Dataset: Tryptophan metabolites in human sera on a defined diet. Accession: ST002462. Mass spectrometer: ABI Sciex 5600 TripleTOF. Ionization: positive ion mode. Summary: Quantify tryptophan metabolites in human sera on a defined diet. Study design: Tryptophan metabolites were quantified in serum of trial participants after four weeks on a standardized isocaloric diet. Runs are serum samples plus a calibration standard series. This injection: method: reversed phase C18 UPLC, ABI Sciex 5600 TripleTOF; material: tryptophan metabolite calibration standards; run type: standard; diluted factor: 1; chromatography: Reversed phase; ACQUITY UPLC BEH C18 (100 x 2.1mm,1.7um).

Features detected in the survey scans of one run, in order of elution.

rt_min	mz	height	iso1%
16.98	394.347	5.6e2	-
16.98	167.088	3.6e2	-
16.98	357.191	3.5e2	-
16.98	283.210	3.0e2	-
16.98	336.170	2.9e2	-
16.98	341.136	2.5e2	-
16.98	84.004	2.4e2	-
16.98	315.213	2.4e2	-
17.02	220.138	3.1e2	-
17.02	220.015	2.3e2	-
17.06	149.039	6.3e3	8
17.06	60.048	3.0e3	-
17.06	122.108	2.9e3	-
17.06	429.295	1.8e3	-
17.06	371.362	7.0e2	34
17.06	358.177	5.1e2	-
17.06	150.143	4.9e2	-
17.06	55.045	3.9e2	-
17.06	69.999	3.8e2	-
17.06	313.183	3.6e2	32
17.06	205.109	3.3e2	-
17.06	90.515	2.5e2	-
17.06	226.206	2.3e2	-
17.10	279.193	5.1e3	19
17.10	261.180	3.9e3	18
17.10	113.143	1.8e3	10
17.10	335.167	9.2e2	-
17.10	305.193	8.9e2	-
17.10	332.157	7.0e2	28
17.10	317.146	6.5e2	-
17.10	419.370	4.5e2	-
17.10	385.357	3.5e2	-
17.10	371.149	3.3e2	-
17.10	383.344	2.9e2	-
17.10	367.346	2.6e2	40
17.10	300.182	2.6e2	-
17.10	241.281	2.6e2	-
17.14	413.319	7.5e4	32
17.14	391.334	3.8e4	27
17.14	436.398	2.8e3	30
17.14	351.295	7.3e2	26
17.14	283.297	5.7e2	-
17.14	265.284	2.9e2	-
17.14	481.317	2.5e2	-
17.14	390.097	2.3e2	-
17.21	255.227	2.9e2	-
17.25	167.052	1.5e3	-
17.25	441.355	5.8e2	40
17.25	412.013	5.6e2	-
17.25	430.299	5.3e2	-
17.25	228.222	4.9e2	-
17.25	349.227	4.3e2	-
17.25	385.361	2.8e2	-
17.25	489.425	2.5e2	-
17.25	313.312	2.5e2	-
17.25	372.155	2.4e2	-
17.37	236.195	3.1e2	-
17.40	305.195	7.5e2	-
17.40	219.199	3.8e2	-
17.48	427.300	6.3e2	-
17.52	270.311	1.1e3	26
17.52	292.296	2.9e2	-
17.63	185.135	2.4e2	-
17.75	124.099	1.1e3	-
17.75	108.090	9.3e2	10
17.75	313.312	7.2e2	-
17.75	261.172	6.9e2	-
17.75	441.354	6.7e2	40
17.75	331.326	3.5e2	-
17.75	136.126	3.4e2	11
17.75	69.999	3.2e2	-
17.75	90.514	2.7e2	-
17.75	188.075	2.7e2	-
17.75	96.969	2.4e2	-
17.75	136.075	2.4e2	-
17.79	371.148	3.7e2	-
17.79	341.347	2.8e2	-
17.79	273.200	2.6e2	-
17.86	301.178	2.9e2	-
17.86	215.150	2.3e2	-
18.13	427.301	5.8e2	-
18.13	415.324	4.2e2	-
18.17	457.409	3.4e2	-
18.17	371.148	2.3e2	-
18.52	415.329	2.6e2	-
18.55	261.165	3.9e2	-
18.71	123.111	4.0e2	-
18.78	195.123	6.7e2	18
18.78	371.148	3.5e2	-
18.78	436.400	3.3e2	42
18.78	313.182	2.8e2	-
18.78	315.215	2.4e2	-
18.78	442.359	2.3e2	-
18.78	255.228	2.3e2	-
18.78	171.117	2.2e2	-
18.86	250.207	8.3e2	-
18.86	305.194	7.1e2	18
18.86	349.226	2.6e2	-
18.86	301.181	2.4e2	-
19.01	205.107	2.3e2	-
19.05	114.102	4.8e2	-
19.05	315.216	2.4e2	-
19.05	193.144	2.4e2	-
19.09	54.012	2.1e4	-
19.09	413.320	5.5e3	29
19.09	391.335	2.2e3	29
19.09	67.034	1.0e3	-
19.09	80.056	9.8e2	9
19.09	173.097	8.8e2	-
19.09	335.167	8.5e2	35
19.09	52.021	5.9e2	-
19.09	61.012	5.5e2	-
19.09	429.297	4.1e2	-
19.09	84.004	3.2e2	-
19.09	419.369	2.8e2	-
19.13	84.966	1.7e3	-
19.13	217.130	8.5e2	-
19.13	441.354	6.1e2	-
19.13	144.011	6.0e2	-
19.13	125.998	5.4e2	-
19.13	239.118	3.4e2	-
19.13	317.147	2.8e2	-
19.13	97.962	2.6e2	-
19.13	358.178	2.4e2	-
19.13	235.196	2.3e2	-
19.13	443.393	2.3e2	-
19.17	214.942	4.1e2	-
19.17	110.019	2.9e2	-
19.32	69.999	4.4e2	-
19.40	108.971	3.4e2	-
19.40	103.965	2.4e2	-
19.44	327.119	2.9e2	-
19.47	68.999	3.0e2	-
19.59	155.987	3.3e2	-
19.59	138.989	2.3e2	-
19.63	122.976	5.9e2	11
19.63	132.016	4.2e2	-
19.63	155.019	2.5e2	-
19.67	102.022	1.2e3	-
19.67	158.019	9.6e2	-
19.67	104.018	6.8e2	-
19.67	116.987	6.8e2	-
19.67	107.960	5.6e2	-
19.67	131.942	4.0e2	-
19.67	160.978	4.0e2	-
19.67	138.001	3.8e2	-
19.67	130.021	3.8e2	-
19.67	147.039	3.7e2	-
19.67	218.953	3.6e2	-
19.67	215.998	3.5e2	-
19.67	145.050	3.0e2	-
19.67	279.128	2.9e2	-
19.67	246.891	2.8e2	-
19.67	107.002	2.7e2	-
19.67	185.946	2.7e2	-
19.67	194.140	2.6e2	-
19.67	371.363	2.5e2	-
19.67	358.246	2.5e2	-
19.67	149.971	2.5e2	-
19.67	241.913	2.3e2	-
